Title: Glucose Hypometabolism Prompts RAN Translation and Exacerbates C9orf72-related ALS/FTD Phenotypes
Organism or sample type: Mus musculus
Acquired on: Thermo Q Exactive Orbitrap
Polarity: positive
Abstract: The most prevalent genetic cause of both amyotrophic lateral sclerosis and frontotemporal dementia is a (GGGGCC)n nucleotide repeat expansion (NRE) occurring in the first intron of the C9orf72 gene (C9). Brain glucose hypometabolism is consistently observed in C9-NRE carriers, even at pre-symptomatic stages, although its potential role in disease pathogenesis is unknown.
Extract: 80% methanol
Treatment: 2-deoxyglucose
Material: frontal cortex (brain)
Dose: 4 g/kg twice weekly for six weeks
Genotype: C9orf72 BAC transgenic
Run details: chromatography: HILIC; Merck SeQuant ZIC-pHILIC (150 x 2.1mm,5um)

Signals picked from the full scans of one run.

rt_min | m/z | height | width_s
5.58 | 271.091 | 4.3e4 | 12
5.58 | 709.944 | 3.0e4 | 22
5.58 | 146.127 | 2.3e4 | 13
5.60 | 248.163 | 4.1e4 | 36
5.60 | 842.021 | 3.8e4 | 16
5.60 | 284.170 | 3.7e4 | 13
5.60 | 244.931 | 3.4e4 | 24
5.60 | 179.117 | 3.4e4 | 22
5.60 | 294.036 | 3.3e4 | 12
5.60 | 218.050 | 3.1e4 | 13
5.60 | 213.112 | 2.4e4 | 24
5.62 | 270.169 | 3.4e5 | 18
5.62 | 146.110 | 1.6e5 | 13
5.62 | 217.014 | 5.7e4 | 17
5.62 | 146.125 | 5.4e4 | 14
5.62 | 188.127 | 5.2e4 | 22
5.62 | 146.109 | 4.5e4 | 9
5.62 | 219.012 | 4.0e4 | 13
5.62 | 212.148 | 3.7e4 | 27
5.62 | 171.076 | 3.3e4 | 83
5.62 | 231.144 | 3.1e4 | 10
5.62 | 211.126 | 3.1e4 | 21
5.62 | 864.035 | 2.5e4 | 18
5.64 | 249.106 | 4.6e5 | 9
5.64 | 178.122 | 2.8e5 | 24
5.64 | 152.022 | 2.7e5 | 14
5.64 | 170.096 | 2.5e5 | 24
5.64 | 155.092 | 2.4e5 | 17
5.64 | 86.071 | 1.3e5 | 14
5.64 | 87.044 | 1.3e5 | 17
5.64 | 147.114 | 9.3e4 | 16
5.64 | 170.117 | 4.8e4 | 12
5.64 | 438.072 | 3.2e4 | 17
5.64 | 216.195 | 2.9e4 | 42
5.64 | 187.180 | 2.8e4 | 17
5.64 | 291.044 | 2.5e4 | 6
5.66 | 177.074 | 2.9e5 | 15
5.66 | 158.030 | 7.5e4 | 12
5.66 | 289.046 | 6.4e4 | 10
5.66 | 253.060 | 5.4e4 | 9
5.66 | 199.056 | 4.0e4 | 8
5.66 | 203.138 | 3.8e4 | 16
5.66 | 360.154 | 3.2e4 | 4
5.66 | 759.218 | 3.0e4 | 18
5.66 | 214.144 | 2.9e4 | 81
5.66 | 611.386 | 2.5e4 | 5
5.66 | 131.126 | 2.4e4 | 17
5.68 | 114.069 | 4.7e5 | 14
5.68 | 166.072 | 2.5e5 | 18
5.68 | 114.072 | 1.6e5 | 13
5.68 | 148.042 | 1.4e5 | 12
5.68 | 227.133 | 1.1e5 | 10
5.68 | 279.130 | 6.4e4 | 13
5.68 | 227.109 | 6.0e4 | 10
5.68 | 709.442 | 5.9e4 | 6
5.68 | 163.123 | 5.4e4 | 26
5.68 | 243.144 | 4.7e4 | 12
5.68 | 173.116 | 4.2e4 | 12
5.68 | 254.174 | 3.9e4 | 40
5.68 | 233.058 | 3.2e4 | 5
5.71 | 144.982 | 3.4e5 | 29
5.71 | 115.072 | 9.0e4 | 15
5.71 | 176.037 | 6.4e4 | 15
5.71 | 819.507 | 4.4e4 | 37
5.71 | 271.091 | 3.7e4 | 6
5.71 | 168.101 | 3.0e4 | 8
5.71 | 165.136 | 2.9e4 | 12
5.71 | 322.909 | 2.7e4 | 12
5.71 | 111.091 | 2.5e4 | 27
5.73 | 220.001 | 5.4e4 | 10
5.73 | 665.416 | 3.4e4 | 30
5.73 | 179.994 | 3.4e4 | 9
5.73 | 205.063 | 3.3e4 | 9
5.73 | 233.149 | 3.1e4 | 17
5.73 | 126.074 | 3.1e4 | 37
5.73 | 162.008 | 3.0e4 | 32
5.75 | 206.027 | 2.8e4 | 13
5.75 | 440.069 | 2.6e4 | 16
5.75 | 196.063 | 2.5e4 | 8
5.75 | 188.106 | 2.4e4 | 18
5.75 | 161.117 | 2.3e4 | 33
5.77 | 130.122 | 3.3e5 | 19
5.77 | 150.091 | 3.0e5 | 18
5.77 | 122.547 | 6.2e4 | 7
5.77 | 687.429 | 2.9e4 | 10
5.77 | 215.117 | 2.4e4 | 19
5.79 | 104.070 | 3.4e5 | 23
5.79 | 186.123 | 1.1e5 | 95
5.81 | 208.096 | 6.7e4 | 17
5.84 | 366.151 | 7.8e4 | 9
5.84 | 200.106 | 3.7e4 | 19
5.84 | 251.113 | 2.7e4 | 5
5.84 | 406.051 | 2.5e4 | 14
5.86 | 268.118 | 7.8e4 | 15
5.86 | 148.112 | 6.9e4 | 24
5.86 | 372.076 | 6.0e4 | 17
5.86 | 311.021 | 4.4e4 | 18
5.86 | 381.161 | 4.3e4 | 8
5.86 | 339.140 | 3.3e4 | 6
5.86 | 159.065 | 2.9e4 | 14
5.86 | 470.990 | 2.3e4 | 13
5.86 | 129.146 | 2.3e4 | 22
5.88 | 216.170 | 2.0e5 | 11
5.88 | 325.153 | 9.6e4 | 11
5.88 | 288.107 | 5.6e4 | 10
5.88 | 153.138 | 3.6e4 | 27
5.88 | 294.143 | 3.5e4 | 14
5.88 | 349.060 | 3.3e4 | 18
5.88 | 184.107 | 2.8e4 | 20
5.88 | 190.179 | 2.6e4 | 20
5.88 | 198.112 | 2.5e4 | 13
5.88 | 326.206 | 2.3e4 | 13
5.90 | 196.107 | 1.9e5 | 13
5.90 | 268.115 | 7.3e4 | 8
5.90 | 126.091 | 6.8e4 | 38
5.90 | 268.088 | 6.7e4 | 11
5.90 | 134.081 | 6.4e4 | 14
5.90 | 310.175 | 5.5e4 | 22
5.90 | 311.145 | 4.2e4 | 10
5.90 | 84.044 | 3.5e4 | 67
5.90 | 227.085 | 3.1e4 | 11
5.90 | 327.066 | 2.9e4 | 13
5.90 | 181.096 | 2.7e4 | 51
5.92 | 125.070 | 2.7e5 | 94
5.92 | 289.039 | 2.5e5 | 17
5.92 | 479.190 | 1.6e5 | 11
5.92 | 384.070 | 7.8e4 | 18
5.92 | 275.074 | 6.7e4 | 10
5.92 | 169.097 | 6.4e4 | 19
5.92 | 226.081 | 5.8e4 | 10
5.92 | 555.090 | 4.7e4 | 14
5.92 | 771.161 | 4.2e4 | 10
5.92 | 185.091 | 3.3e4 | 69
5.92 | 793.141 | 3.0e4 | 6
5.92 | 275.102 | 2.9e4 | 9
5.92 | 343.043 | 2.8e4 | 15
5.92 | 268.083 | 2.7e4 | 9
5.92 | 258.094 | 2.4e4 | 8
5.92 | 520.157 | 2.4e4 | 9
5.92 | 181.052 | 2.3e4 | 6
5.94 | 250.050 | 2.5e5 | 10
5.94 | 340.135 | 2.4e5 | 11
5.94 | 371.031 | 6.0e4 | 6
5.94 | 533.108 | 5.9e4 | 11
5.94 | 268.131 | 5.2e4 | 11
5.94 | 113.034 | 4.9e4 | 15
5.94 | 305.013 | 4.9e4 | 18
5.94 | 443.039 | 4.5e4 | 9
5.94 | 325.016 | 4.3e4 | 18
5.94 | 255.133 | 4.3e4 | 10
5.94 | 175.118 | 3.7e4 | 14
5.94 | 204.122 | 3.6e4 | 22
5.94 | 478.145 | 3.5e4 | 6
5.94 | 421.057 | 3.5e4 | 8
5.94 | 156.076 | 3.4e4 | 20
5.94 | 147.076 | 2.9e4 | 22
5.94 | 405.198 | 2.9e4 | 11
5.94 | 153.102 | 2.8e4 | 37
5.94 | 100.039 | 2.7e4 | 20
5.94 | 154.122 | 2.5e4 | 36
5.94 | 161.070 | 2.5e4 | 60
5.94 | 210.079 | 2.4e4 | 8
5.96 | 270.147 | 1.2e5 | 15
5.96 | 90.091 | 7.9e4 | 85
5.96 | 316.186 | 3.3e4 | 15
5.96 | 176.128 | 3.3e4 | 24
5.96 | 245.076 | 3.2e4 | 13
5.96 | 217.106 | 2.9e4 | 23
5.96 | 187.107 | 2.4e4 | 24
5.96 | 368.092 | 2.3e4 | 11
5.98 | 144.982 | 4.3e5 | 27
5.98 | 189.123 | 2.5e5 | 15
5.98 | 247.110 | 1.9e5 | 13
5.98 | 368.136 | 1.1e5 | 13
5.98 | 190.107 | 7.5e4 | 15
5.98 | 239.138 | 4.2e4 | 29
5.98 | 174.091 | 4.2e4 | 24
5.98 | 367.090 | 3.9e4 | 6
5.98 | 242.151 | 3.1e4 | 17
5.98 | 257.148 | 2.6e4 | 22
6.01 | 291.043 | 8.1e4 | 8
6.01 | 298.113 | 7.0e4 | 11
6.01 | 155.053 | 5.5e4 | 20
6.01 | 357.212 | 4.8e4 | 17
6.01 | 160.096 | 3.6e4 | 24
6.01 | 320.095 | 3.0e4 | 8
6.01 | 322.105 | 2.5e4 | 9
6.03 | 215.069 | 1.5e5 | 8
6.03 | 103.086 | 8.5e4 | 24
6.03 | 189.073 | 7.1e4 | 10
6.03 | 334.142 | 6.3e4 | 13
6.03 | 129.065 | 5.8e4 | 27
6.03 | 315.102 | 5.5e4 | 9
6.03 | 132.076 | 5.0e4 | 22
6.03 | 89.071 | 4.9e4 | 18
6.03 | 214.073 | 4.0e4 | 6
6.03 | 269.061 | 3.7e4 | 10
6.03 | 314.105 | 2.9e4 | 6
6.03 | 212.084 | 2.8e4 | 28
6.03 | 367.139 | 2.7e4 | 10
6.03 | 126.102 | 2.6e4 | 30
6.03 | 319.042 | 2.5e4 | 5
6.05 | 210.114 | 1.5e5 | 10
6.05 | 132.065 | 6.1e4 | 20
6.05 | 269.160 | 3.9e4 | 14
6.05 | 228.195 | 3.3e4 | 24
6.07 | 310.146 | 4.1e5 | 10
6.07 | 215.138 | 3.6e5 | 14
6.07 | 309.150 | 2.0e5 | 9
6.07 | 404.141 | 1.8e5 | 10
6.07 | 351.173 | 6.7e4 | 9
6.07 | 193.100 | 3.9e4 | 8
6.07 | 191.022 | 3.7e4 | 10
6.07 | 269.148 | 3.3e4 | 10
6.07 | 469.173 | 3.1e4 | 11
6.07 | 410.179 | 3.1e4 | 8
6.07 | 145.097 | 3.1e4 | 23
6.07 | 237.051 | 3.0e4 | 6
6.07 | 292.123 | 2.5e4 | 5
6.07 | 198.127 | 2.4e4 | 30
6.09 | 210.148 | 3.3e5 | 41
6.09 | 121.039 | 1.4e5 | 10
6.09 | 232.048 | 9.4e4 | 13
6.09 | 213.123 | 6.0e4 | 34
6.09 | 272.099 | 4.9e4 | 10
6.09 | 293.120 | 4.8e4 | 9
6.09 | 138.102 | 4.5e4 | 11
6.09 | 350.176 | 4.3e4 | 8
6.09 | 209.117 | 4.0e4 | 8
6.09 | 308.154 | 4.0e4 | 9
6.09 | 413.123 | 4.0e4 | 9
6.09 | 193.087 | 3.8e4 | 10
6.09 | 216.071 | 3.0e4 | 9
6.09 | 106.086 | 2.6e4 | 15
6.11 | 238.104 | 3.3e5 | 9
6.11 | 240.108 | 2.6e5 | 11
6.11 | 276.179 | 2.1e5 | 13
6.11 | 314.087 | 1.5e5 | 11
6.11 | 313.090 | 9.0e4 | 10
6.11 | 231.169 | 6.3e4 | 13
6.11 | 286.175 | 5.8e4 | 16
6.11 | 414.119 | 5.6e4 | 10
6.11 | 119.035 | 4.8e4 | 6
6.11 | 133.076 | 3.3e4 | 51
6.13 | 202.991 | 7.3e4 | 22
6.13 | 176.164 | 5.3e4 | 19
6.13 | 146.153 | 5.1e4 | 37
6.13 | 157.097 | 4.5e4 | 37
6.13 | 304.174 | 4.4e4 | 96
6.13 | 317.016 | 4.4e4 | 20
6.13 | 200.127 | 3.9e4 | 14
6.13 | 224.113 | 3.8e4 | 6
6.13 | 179.069 | 3.4e4 | 11
6.13 | 244.132 | 3.4e4 | 20
6.13 | 128.081 | 3.3e4 | 33
6.13 | 97.039 | 3.0e4 | 62
6.13 | 243.169 | 3.0e4 | 13
6.13 | 225.109 | 2.8e4 | 5
6.15 | 154.072 | 4.5e5 | 14
6.15 | 164.106 | 1.5e5 | 23
6.15 | 276.039 | 1.3e5 | 19
6.15 | 167.081 | 1.0e5 | 25
6.15 | 201.051 | 8.9e4 | 16
6.15 | 210.134 | 6.9e4 | 11
6.15 | 222.148 | 6.1e4 | 45
6.15 | 142.086 | 5.4e4 | 31
6.15 | 247.096 | 4.6e4 | 46
6.15 | 122.060 | 3.7e4 | 72
6.15 | 170.081 | 3.3e4 | 30
6.15 | 274.080 | 3.2e4 | 5
6.15 | 265.176 | 3.0e4 | 40
6.15 | 414.160 | 3.0e4 | 6
6.15 | 183.112 | 2.8e4 | 33
6.15 | 611.182 | 2.8e4 | 50
6.15 | 797.996 | 2.6e4 | 14
6.17 | 252.144 | 1.1e5 | 11
6.17 | 160.061 | 7.1e4 | 11
6.17 | 175.998 | 6.8e4 | 16
6.17 | 339.029 | 5.9e4 | 14
6.17 | 392.096 | 3.1e4 | 14
6.17 | 209.101 | 3.0e4 | 8
6.17 | 223.107 | 2.9e4 | 14
6.17 | 115.050 | 2.8e4 | 6
6.17 | 110.035 | 2.4e4 | 8
6.20 | 311.039 | 4.4e5 | 14
6.20 | 160.024 | 2.3e5 | 18
6.20 | 371.051 | 1.4e5 | 11
6.20 | 296.062 | 1.4e5 | 11
6.20 | 180.101 | 1.1e5 | 20
6.20 | 99.055 | 9.0e4 | 15
6.20 | 152.070 | 7.5e4 | 87
6.20 | 231.083 | 5.2e4 | 6
6.20 | 307.150 | 4.8e4 | 15
6.20 | 370.114 | 4.3e4 | 13
6.20 | 109.076 | 3.3e4 | 62
6.20 | 146.165 | 3.2e4 | 37
6.20 | 152.081 | 3.1e4 | 9
6.20 | 567.025 | 2.9e4 | 13
6.20 | 260.062 | 2.5e4 | 9
6.20 | 298.021 | 2.3e4 | 17
6.22 | 317.047 | 1.6e5 | 11
6.22 | 219.133 | 7.5e4 | 25
6.22 | 224.038 | 6.1e4 | 11
6.22 | 137.028 | 4.1e4 | 15
6.22 | 292.057 | 3.8e4 | 8
6.22 | 355.073 | 3.0e4 | 11
6.22 | 98.060 | 2.7e4 | 55
6.22 | 259.164 | 2.6e4 | 10
6.22 | 507.089 | 2.4e4 | 8
6.24 | 117.110 | 5.2e4 | 22
6.24 | 567.141 | 4.3e4 | 8
6.26 | 122.096 | 2.9e5 | 55
6.26 | 222.035 | 1.3e5 | 15
6.26 | 186.091 | 5.1e4 | 26
6.26 | 453.085 | 3.5e4 | 10
6.26 | 138.066 | 2.7e4 | 66
6.26 | 333.021 | 2.7e4 | 8
6.26 | 155.075 | 2.3e4 | 15
6.28 | 196.983 | 1.1e5 | 17
6.28 | 208.132 | 9.9e4 | 39
6.28 | 295.046 | 6.8e4 | 17
6.30 | 127.122 | 1.1e5 | 17
6.30 | 120.055 | 6.6e4 | 87
6.30 | 393.032 | 3.7e4 | 13
6.30 | 235.013 | 3.3e4 | 17
6.30 | 134.060 | 3.0e4 | 62
6.30 | 111.091 | 2.8e4 | 41
6.32 | 165.102 | 1.5e5 | 21
6.32 | 184.056 | 9.0e4 | 16
6.32 | 225.082 | 6.9e4 | 16
6.32 | 279.068 | 3.2e4 | 13
6.34 | 241.060 | 2.6e5 | 16
6.34 | 121.072 | 2.0e5 | 14
6.34 | 219.039 | 7.2e4 | 13
6.34 | 185.107 | 4.8e4 | 22
6.34 | 218.965 | 2.5e4 | 12
6.37 | 200.034 | 3.5e5 | 16
6.37 | 260.066 | 5.3e4 | 13
6.37 | 244.088 | 3.8e4 | 14
6.37 | 286.150 | 3.0e4 | 17
6.37 | 181.039 | 2.9e4 | 16
6.39 | 203.062 | 7.4e4 | 13
6.39 | 228.097 | 6.7e4 | 18
6.39 | 124.039 | 5.2e4 | 81
6.41 | 149.107 | 7.5e4 | 24
6.41 | 280.128 | 3.0e4 | 11
6.41 | 250.079 | 2.3e4 | 15
6.43 | 100.039 | 3.2e4 | 25
6.43 | 86.023 | 2.4e4 | 21
6.45 | 112.050 | 1.4e5 | 24
6.45 | 144.927 | 3.2e4 | 28
6.45 | 241.010 | 3.0e4 | 13
6.45 | 131.118 | 2.5e4 | 37
6.48 | 202.154 | 1.8e5 | 15
6.50 | 139.097 | 2.6e5 | 12
6.50 | 120.102 | 8.6e4 | 13
6.50 | 119.060 | 3.4e4 | 83
6.52 | 166.077 | 6.5e4 | 16
6.52 | 244.111 | 6.1e4 | 13
6.54 | 185.164 | 1.2e5 | 445
6.54 | 186.098 | 8.1e4 | 13
6.54 | 174.112 | 5.8e4 | 17
6.54 | 83.057 | 3.3e4 | 25
6.54 | 256.096 | 3.0e4 | 8
6.56 | 120.075 | 3.1e4 | 5
6.56 | 166.074 | 2.7e4 | 9
6.56 | 289.102 | 2.6e4 | 9
6.56 | 230.157 | 2.5e4 | 10
6.56 | 127.061 | 2.3e4 | 22
6.59 | 196.080 | 2.9e5 | 10
6.59 | 243.169 | 2.8e5 | 12
6.59 | 144.080 | 1.8e5 | 12
6.59 | 176.106 | 1.8e5 | 26
6.59 | 302.123 | 1.6e5 | 9
6.59 | 401.249 | 1.5e5 | 9
6.59 | 189.123 | 1.1e5 | 14
6.59 | 270.147 | 8.0e4 | 10
6.59 | 143.117 | 3.1e4 | 10
6.59 | 260.159 | 2.8e4 | 8
6.59 | 212.148 | 2.5e4 | 17
6.59 | 121.064 | 2.4e4 | 14
6.61 | 104.070 | 4.0e5 | 9
6.61 | 144.982 | 3.6e5 | 31
6.61 | 103.054 | 7.5e4 | 12
6.61 | 264.053 | 4.2e4 | 12
6.61 | 139.122 | 4.1e4 | 47
6.61 | 286.035 | 4.0e4 | 14
6.61 | 96.063 | 3.9e4 | 26
6.61 | 215.138 | 3.9e4 | 14
6.61 | 222.128 | 3.6e4 | 13
6.61 | 245.149 | 3.2e4 | 9
6.61 | 135.055 | 3.0e4 | 31
6.61 | 156.101 | 3.0e4 | 59
6.61 | 297.143 | 2.9e4 | 12
6.61 | 368.038 | 2.9e4 | 12
6.61 | 107.049 | 2.8e4 | 9
6.61 | 305.079 | 2.8e4 | 13
6.61 | 167.117 | 2.6e4 | 53
6.61 | 191.164 | 2.4e4 | 26
6.61 | 150.077 | 2.4e4 | 13
